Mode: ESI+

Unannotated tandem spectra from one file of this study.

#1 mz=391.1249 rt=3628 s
strong (>30%): 391.125
